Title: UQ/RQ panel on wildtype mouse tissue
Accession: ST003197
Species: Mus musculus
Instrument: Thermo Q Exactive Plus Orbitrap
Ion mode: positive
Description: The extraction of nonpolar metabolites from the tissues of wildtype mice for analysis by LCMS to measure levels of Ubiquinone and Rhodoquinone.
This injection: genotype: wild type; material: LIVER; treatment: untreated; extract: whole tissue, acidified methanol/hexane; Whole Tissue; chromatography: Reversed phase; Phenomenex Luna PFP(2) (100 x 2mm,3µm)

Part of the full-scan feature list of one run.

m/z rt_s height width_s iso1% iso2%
949.688 556 2.0e4 2 - -
945.717 556 1.8e4 7 - -
830.548 556 1.6e4 2 - -
879.649 556 1.8e4 1 - -
837.618 556 1.7e4 2 - -
629.482 556 2.0e4 5 - -
925.698 557 3.3e4 3 - -
799.567 557 2.8e4 3 - -
855.650 557 2.7e4 1 - -
879.625 557 2.5e4 2 - -
805.557 557 2.2e4 45 - -
942.725 557 2.1e4 3 - -
880.655 557 2.1e4 9 - -
793.571 557 1.8e4 6 - -
861.624 557 1.6e4 4 - -
853.630 557 1.6e4 2 - -
767.534 557 1.6e4 9 - -
638.605 557 2.0e4 20 - -
744.559 557 1.7e4 1 - -
621.432 557 2.5e4 3 - -
839.652 557 2.4e4 3 - -
638.608 557 1.7e4 1 - -
683.428 557 1.7e4 6 - -
863.655 557 2.8e4 12 - -
669.420 557 2.8e4 26 - -
949.685 557 2.5e4 4 - -
837.601 557 2.3e4 3 - -
757.569 557 2.2e4 1 - -
855.638 557 2.0e4 3 - -
604.610 557 1.9e4 4 43 -
641.365 557 1.9e4 2 - -
775.579 557 1.8e4 9 72 -
809.582 557 3.0e4 9 - -
857.676 558 2.4e4 2 - -
926.694 558 2.0e4 1 - -
953.729 558 1.8e4 5 - -
801.601 558 2.0e4 3 - -
903.642 558 1.9e4 2 - -
887.691 558 3.2e4 17 - -
871.733 558 3.0e4 26 - -
927.698 558 2.6e4 4 - -
916.693 558 2.4e4 3 - -
727.456 558 2.1e4 3 - -
757.576 558 1.8e4 2 - -
781.554 558 2.6e4 5 - -
951.697 558 2.4e4 10 - -
925.690 559 3.2e4 2 - -
769.562 559 2.0e4 4 - -
926.710 559 2.0e4 4 - -
837.610 559 1.7e4 2 - -
929.677 559 2.0e4 2 50 -
605.421 560 1.8e4 3 - -
903.650 560 1.8e4 2 - -
649.447 560 1.9e4 3 - -
801.594 560 2.1e4 2 - -
839.663 560 2.0e4 2 - -
890.676 560 1.8e4 2 - -
737.540 560 1.6e4 1 - -
610.596 560 3.5e4 17 - -
914.723 560 3.5e4 7 - -
841.694 560 2.8e4 36 42 -
916.692 560 2.7e4 22 - -
879.626 560 2.5e4 2 - -
813.612 560 2.2e4 2 46 -
928.718 560 1.9e4 7 - -
857.678 560 1.7e4 3 - -
750.532 561 1.7e4 2 - -
830.551 561 1.8e4 1 - -
688.527 561 2.0e4 13 - -
672.533 561 2.0e4 12 - -
856.593 561 1.8e4 2 - -
765.522 562 1.6e4 5 - -
837.610 562 1.6e4 1 - -
924.758 562 2.3e4 2 - -
773.574 562 1.9e4 5 - -
799.577 562 1.9e4 1 - -
949.695 562 1.7e4 2 - -
899.749 562 1.9e4 1 - -
635.459 562 1.9e4 28 - -
947.723 562 1.7e4 1 - -
645.454 562 1.6e4 6 - -
649.452 563 2.1e4 9 - -
619.437 563 1.8e4 2 - -
693.472 563 1.6e4 6 - -
941.717 563 2.8e4 5 - -
813.606 563 2.7e4 1 - -
940.737 563 2.5e4 3 - -
890.666 563 2.1e4 6 - -
951.702 563 2.1e4 2 - -
872.731 563 1.8e4 2 - -
796.522 563 1.8e4 1 - -
648.470 563 1.7e4 17 - -
927.692 564 1.9e4 1 - -
804.551 564 2.9e4 12 - -
781.554 564 2.3e4 5 - -
855.646 564 2.1e4 3 - -
801.602 564 1.7e4 3 - -
940.748 564 2.3e4 1 - -
683.431 564 2.0e4 4 - -
837.615 564 1.7e4 1 - -
945.726 565 1.7e4 3 - -
813.616 565 2.5e4 8 - -
757.576 565 1.9e4 17 - -
929.664 565 2.0e4 5 - -
887.696 565 2.8e4 1 - -
903.670 565 2.2e4 1 - -
732.553 565 1.9e4 5 - -
827.605 565 1.6e4 8 - -
924.760 566 3.0e4 3 - -
657.509 566 2.2e4 33 - -
944.720 566 1.7e4 10 - -
879.650 566 2.7e4 2 - -
621.438 566 2.4e4 10 - -
781.557 566 2.5e4 7 - -
614.483 566 1.8e4 9 - -
839.663 566 1.7e4 2 - -
673.487 566 2.0e4 6 - -
887.683 566 2.9e4 2 - -
801.599 566 2.2e4 2 - -
611.600 566 2.0e4 6 - -
926.708 566 2.0e4 2 - -
765.525 566 2.0e4 7 - -
632.643 566 1.9e4 9 - -
752.512 566 1.7e4 3 - -
863.661 567 2.3e4 5 53 -
677.478 567 2.1e4 8 - -
903.645 567 2.0e4 2 - -
762.587 567 1.8e4 1 - -
941.714 567 2.7e4 7 60 -
924.770 567 2.6e4 2 - -
799.579 567 2.5e4 2 - -
671.469 567 2.5e4 16 - -
949.689 567 2.3e4 5 - -
857.664 567 2.3e4 5 - -
801.594 567 2.1e4 5 - -
775.577 567 2.0e4 7 - -
773.563 567 1.6e4 2 - -
772.595 567 1.6e4 1 - -
929.664 567 1.7e4 1 - -
635.465 568 1.8e4 2 - -
947.682 568 1.6e4 2 - -
899.755 568 1.8e4 1 - -
683.434 568 1.6e4 4 40 -
610.598 568 3.1e4 1 - -
726.456 568 2.0e4 17 - -
773.580 568 1.7e4 1 - -
839.658 569 1.8e4 2 - -
752.511 569 1.9e4 3 - -
645.445 569 1.9e4 1 - -
947.692 569 1.6e4 1 - -
899.734 569 2.1e4 2 - -
645.456 569 2.1e4 4 54 -
677.478 569 1.9e4 3 - -
673.495 569 1.9e4 1 - -
928.702 569 1.8e4 1 - -
887.684 569 2.7e4 2 - -
879.625 569 2.5e4 3 - -
914.722 570 3.7e4 18 - -
610.595 570 3.4e4 9 - -
940.741 570 2.5e4 6 - -
632.642 570 2.0e4 8 - -
857.671 570 1.9e4 2 77 -
949.686 570 1.9e4 1 - -
773.565 570 1.8e4 2 - -
675.495 570 1.6e4 6 - -
870.722 570 3.6e4 15 - -
886.700 570 3.6e4 29 - -
906.667 570 2.9e4 2 - -
799.568 570 2.2e4 3 - -
903.642 570 1.9e4 3 - -
673.483 570 1.7e4 2 - -
942.716 570 1.7e4 2 - -
629.479 570 2.1e4 13 - -
773.575 571 1.7e4 1 - -
879.648 571 2.2e4 2 - -
830.553 571 1.7e4 2 - -
929.670 571 2.4e4 6 - -
649.455 571 1.9e4 1 - -
901.688 571 1.7e4 1 - -
940.734 571 1.7e4 1 - -
688.527 571 1.6e4 5 - -
645.447 572 1.7e4 3 - -
924.762 572 2.7e4 2 - -
836.595 572 1.8e4 1 - -
839.648 572 2.2e4 2 - -
673.484 572 2.1e4 2 - -
757.570 572 2.0e4 1 - -
604.608 572 1.8e4 4 - -
928.718 572 1.7e4 3 - -
767.533 572 1.6e4 1 - -
941.719 572 3.4e4 12 54 74
871.733 572 3.2e4 5 - -
940.742 572 2.6e4 11 - -
951.700 572 2.4e4 5 - -
929.684 572 2.3e4 1 - -
600.607 572 1.6e4 15 41 -
903.654 572 1.6e4 1 - -
898.755 572 4.4e4 37 - -
887.694 572 3.6e4 15 - -
924.759 572 3.4e4 4 - -
925.706 572 3.3e4 7 - -
927.700 572 3.0e4 3 - -
813.613 572 2.8e4 9 - -
863.654 572 2.6e4 9 - -
899.731 572 2.4e4 1 - -
801.602 572 2.2e4 3 - -
649.450 572 2.2e4 7 - -
949.691 572 2.1e4 3 - -
629.482 572 2.1e4 6 - -
773.572 572 2.1e4 4 - -
775.576 572 1.9e4 7 - -
677.473 572 1.8e4 1 - -
942.714 572 1.7e4 1 - -
672.520 572 1.7e4 2 - -
859.677 572 1.7e4 2 - -
872.754 572 1.7e4 2 - -
857.676 573 2.8e4 3 - -
727.454 573 2.2e4 23 - -
773.565 573 1.9e4 2 - -
665.460 573 3.0e4 25 41 -
769.560 573 1.6e4 2 - -
926.706 573 2.5e4 2 - -
619.437 573 1.9e4 7 - -
716.549 573 1.6e4 15 - -
693.475 573 1.8e4 9 - -
879.649 573 2.4e4 2 - -
658.513 574 2.1e4 41 - -
929.674 574 1.9e4 1 - -
837.606 574 2.2e4 5 - -
801.592 574 1.8e4 2 77 -
887.684 575 3.2e4 3 - -
841.701 575 1.9e4 1 - -
611.598 575 1.8e4 6 - -
645.446 575 1.8e4 3 - -
886.694 575 3.3e4 3 - -
863.663 575 1.9e4 2 66 -
605.420 575 1.8e4 14 - -
750.527 575 1.7e4 5 - -
953.726 575 1.6e4 3 - -
688.530 575 1.9e4 2 - -
903.662 575 1.6e4 1 - -
839.668 575 2.1e4 2 - -
762.579 575 1.8e4 5 - -
683.431 575 1.9e4 9 - -
638.610 575 1.7e4 6 - -
621.437 576 2.5e4 7 - -
737.550 576 1.9e4 3 - -
672.536 576 1.8e4 5 - -
949.696 576 1.9e4 2 - -
737.543 576 1.9e4 6 - -
924.773 576 2.8e4 1 - -
951.696 576 2.5e4 8 - -
657.509 576 1.7e4 3 - -
882.655 577 3.0e4 1 - -
927.699 577 2.7e4 3 - -
855.648 577 1.9e4 4 - -
949.679 577 1.8e4 2 - -
673.485 577 1.8e4 2 - -
872.748 577 1.8e4 2 - -
799.568 577 2.2e4 9 - -
929.675 577 2.1e4 2 - -
916.703 577 2.0e4 1 - -
840.673 577 1.8e4 2 - -
879.648 577 2.1e4 2 - -
645.457 577 1.6e4 2 - -
677.475 577 1.7e4 2 - -
677.483 577 1.9e4 11 - -
797.550 577 1.9e4 2 - -
882.666 578 3.3e4 2 - -
906.660 578 2.8e4 8 - -
924.762 578 2.6e4 4 - -
764.516 578 2.2e4 2 - -
863.659 578 2.1e4 2 - -
648.472 578 1.6e4 8 - -
928.714 578 1.6e4 4 - -
898.753 578 4.2e4 7 - -
886.704 578 3.7e4 6 - -
879.624 578 2.6e4 2 - -
801.592 578 2.2e4 5 - -
953.724 578 2.2e4 2 - -
949.689 578 2.1e4 4 62 -
945.731 578 2.1e4 4 - -
757.572 578 2.1e4 3 - -
604.616 578 2.0e4 2 - -
673.490 578 1.9e4 2 48 -
890.665 578 1.9e4 3 - -
827.606 578 1.9e4 7 - -
903.668 578 1.8e4 1 - -
942.726 578 1.6e4 5 - -
947.691 578 1.6e4 2 - -
629.479 578 1.8e4 7 - -
675.495 578 1.6e4 8 - -
879.649 578 2.1e4 1 - -
945.726 579 1.6e4 3 - -
839.661 579 1.6e4 1 - -
737.549 579 1.9e4 3 - -
605.420 579 1.7e4 3 - -
863.652 579 1.9e4 2 - -
610.600 580 2.8e4 3 40 -
879.625 580 2.4e4 1 - -
882.663 580 2.8e4 3 - -
673.489 581 1.7e4 3 - -
649.446 581 1.8e4 1 - -
940.752 581 1.6e4 2 - -
881.654 581 4.3e4 6 - -
621.443 581 1.8e4 1 - -
839.673 581 1.7e4 1 - -
916.699 581 1.9e4 1 - -
929.667 581 1.8e4 1 - -
726.463 581 1.8e4 2 - -
924.770 581 2.3e4 2 - -
899.741 581 2.2e4 1 - -
924.750 581 2.3e4 1 - -
879.650 581 2.0e4 2 - -
722.505 582 4.0e4 231 52 -
925.708 582 2.0e4 1 - -
831.564 582 4.3e4 1 - -
881.675 582 2.8e4 1 - -
652.439 582 3.4e4 1 - -
638.657 582 4.2e4 2 - -
870.711 582 2.8e4 2 - -
685.430 582 2.4e4 2 - -
649.436 582 2.4e4 1 - -
651.439 582 2.1e4 2 - -
731.562 582 1.9e4 2 - -
608.387 582 1.8e4 1 - -
795.426 582 4.4e4 2 - -
789.506 582 3.2e4 7 - -
862.633 582 2.6e4 1 - -
869.731 583 4.4e4 1 - -
819.562 583 4.1e4 2 - -
987.431 583 4.1e4 4 - -
956.970 583 3.6e4 1 - -
863.981 583 3.3e4 1 - -
755.566 583 3.2e4 1 - -
819.044 583 3.1e4 6 - -
728.565 583 3.0e4 2 - -
814.662 583 2.4e4 1 - -
823.569 583 4.2e4 1 - -
989.432 583 4.0e4 2 - -
838.629 583 3.4e4 1 - -
943.960 583 3.4e4 1 - -
605.322 583 3.3e4 3 - -
984.410 583 3.2e4 1 - -
621.161 583 2.9e4 1 80 -
941.962 583 2.8e4 1 - -
960.964 583 2.6e4 1 - -
926.004 583 2.6e4 2 - -
980.401 583 2.5e4 1 - -
851.043 583 2.4e4 1 - -
730.219 583 2.3e4 2 - -
702.195 583 4.4e4 3 - -
801.489 583 4.2e4 2 - -
839.495 583 3.8e4 1 - -
961.433 583 3.7e4 1 - -
730.565 583 3.1e4 3 - -
775.581 583 2.8e4 2 - -
945.976 583 2.6e4 1 - -
729.218 583 2.5e4 1 - -
632.155 583 2.4e4 1 116 -
684.624 583 2.2e4 2 - -
921.504 583 4.4e4 2 - -
863.001 583 3.9e4 1 - -
817.030 583 3.7e4 1 - -
892.987 583 3.5e4 1 157 -
932.978 583 3.2e4 1 - -
848.018 583 2.8e4 1 - -
639.658 583 2.8e4 2 - -
619.660 583 2.7e4 2 110 -
823.445 583 2.7e4 1 - -
917.985 583 2.7e4 1 - -
708.497 583 2.4e4 2 - -
642.154 583 2.1e4 1 - -
988.430 583 3.7e4 2 - -
648.679 583 3.2e4 2 - -
999.429 583 2.7e4 2 - -
948.964 583 2.6e4 1 - -
998.423 583 2.5e4 2 - -
650.434 583 2.4e4 2 - -
962.966 583 2.3e4 2 - -
668.630 583 2.3e4 2 - -
657.981 583 1.9e4 2 - -
606.657 583 1.9e4 2 - -
944.975 583 4.1e4 2 - -
800.527 583 3.7e4 2 - -
663.336 583 3.4e4 6 - -
701.187 583 2.9e4 2 - -
607.664 583 2.7e4 2 - -
601.686 583 2.2e4 1 - -
707.363 583 2.1e4 1 - -
654.771 583 1.9e4 2 - -
632.771 583 4.3e4 2 45 -
831.577 583 4.0e4 4 - -
870.002 583 4.0e4 2 - -
844.986 583 3.8e4 1 - -
904.008 583 3.3e4 1 - -
755.578 583 3.0e4 2 - -
790.030 583 2.5e4 1 - -
967.457 584 4.4e4 3 - -
961.457 584 4.2e4 2 - -
